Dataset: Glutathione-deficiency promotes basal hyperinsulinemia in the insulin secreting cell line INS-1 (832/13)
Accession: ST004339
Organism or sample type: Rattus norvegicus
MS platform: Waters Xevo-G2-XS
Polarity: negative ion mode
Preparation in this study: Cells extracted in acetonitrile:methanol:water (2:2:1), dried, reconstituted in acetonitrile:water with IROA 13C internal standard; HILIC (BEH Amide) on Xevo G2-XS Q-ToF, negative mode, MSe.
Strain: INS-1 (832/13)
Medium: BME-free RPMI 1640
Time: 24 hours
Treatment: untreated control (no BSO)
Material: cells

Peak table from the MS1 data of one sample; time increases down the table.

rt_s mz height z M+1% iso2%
440 333.092 2.8e4 1 14 -
440 381.114 2.5e4 - - -
440 315.083 2.0e4 1 18 -
440 449.067 6.6e3 - - -
441 449.071 6.1e3 - - -
441 248.973 1.0e4 - - -
441 463.166 6.1e3 1 26 -
441 325.183 5.0e4 - - -
441 346.087 1.4e4 - - -
441 311.168 1.4e4 1 21 9
441 328.077 5.9e3 - - -
441 339.200 5.8e3 1 24 -
442 524.110 3.3e4 1 20 12
442 241.013 1.7e4 - - -
442 388.057 1.1e4 - - -
442 248.970 1.1e4 - - -
442 255.232 7.1e3 1 23 -
442 296.869 5.0e4 - - -
442 314.880 3.2e4 - - -
442 374.846 1.7e4 1 16 -
442 241.009 1.6e4 - - -
442 212.222 9.0e3 - - -
442 234.914 3.3e4 - - -
442 387.043 3.2e4 - - -
442 289.068 2.7e4 - - -
442 326.187 9.3e3 - - -
442 294.879 6.5e3 - - -
443 271.057 6.4e4 1 10 -
443 404.129 1.5e4 - - -
443 857.755 7.4e3 3 112 -
443 502.099 6.4e3 1 22 -
443 228.051 3.3e4 - - -
443 356.989 2.6e4 1 8 -
443 246.061 2.2e4 1 9 -
443 536.110 1.3e4 1 32 15
443 877.323 2.2e4 1 43 11
443 383.076 1.3e4 1 20 -
443 519.051 1.3e4 1 17 10
443 336.999 7.4e3 - - -
444 322.994 2.7e4 - - -
444 380.942 6.9e3 - - -
444 608.077 6.5e3 - - -
444 809.151 5.7e3 1 30 -
444 448.004 4.1e4 1 9 4
444 545.980 2.3e4 1 12 -
444 134.046 1.3e4 - - -
444 875.036 1.2e4 1 25 -
444 328.044 9.5e3 - - -
444 188.056 8.1e3 - - -
444 853.054 3.5e4 1 23 7
444 712.760 1.6e4 2 71 -
444 565.955 7.5e3 - - -
444 442.013 7.3e3 - - -
444 547.943 6.2e3 - - -
445 503.999 5.4e4 1 15 17
445 243.019 5.0e4 - - -
445 467.976 2.1e4 1 16 -
445 485.986 1.4e4 1 17 -
445 405.079 1.0e4 - - -
445 427.401 6.7e4 - - -
445 1023.492 7.6e3 2 103 -
445 588.318 5.7e3 - - -
445 390.115 4.7e4 - - -
445 372.104 1.8e4 1 20 -
445 355.061 1.6e4 - - -
445 263.159 9.7e3 - - -
445 391.113 6.6e3 - - -
445 631.069 7.7e3 1 23 -
445 576.192 6.8e3 1 33 -
445 552.106 6.5e3 1 33 24
446 408.123 6.6e4 1 15 -
446 378.097 2.3e4 - - -
446 262.058 2.3e4 - - -
446 244.045 2.2e4 - - -
446 146.044 2.2e4 1 8 -
446 629.137 1.4e4 - - -
446 128.034 1.2e4 - - -
446 467.090 1.1e4 1 18 -
446 291.084 1.1e4 - - -
446 397.101 8.0e3 - - -
446 576.199 7.4e3 1 31 -
446 346.056 2.8e4 - - -
446 440.140 2.3e4 1 18 -
446 351.105 1.9e4 1 18 8
446 493.148 1.3e4 1 26 13
446 537.184 8.5e3 1 39 15
446 543.204 7.5e3 1 36 21
446 477.189 8.3e4 1 16 -
446 187.107 3.2e4 - - -
446 405.128 1.1e4 - - -
446 433.197 9.1e3 1 20 -
446 975.223 8.1e3 1 33 -
446 1158.288 5.7e3 1 42 -
447 396.053 1.8e4 - - -
447 829.232 1.8e4 1 23 -
447 463.169 1.6e4 1 19 -
447 476.192 1.5e4 - - -
447 1195.367 1.2e4 1 33 -
447 204.049 1.0e4 - - -
447 537.179 1.0e4 1 33 13
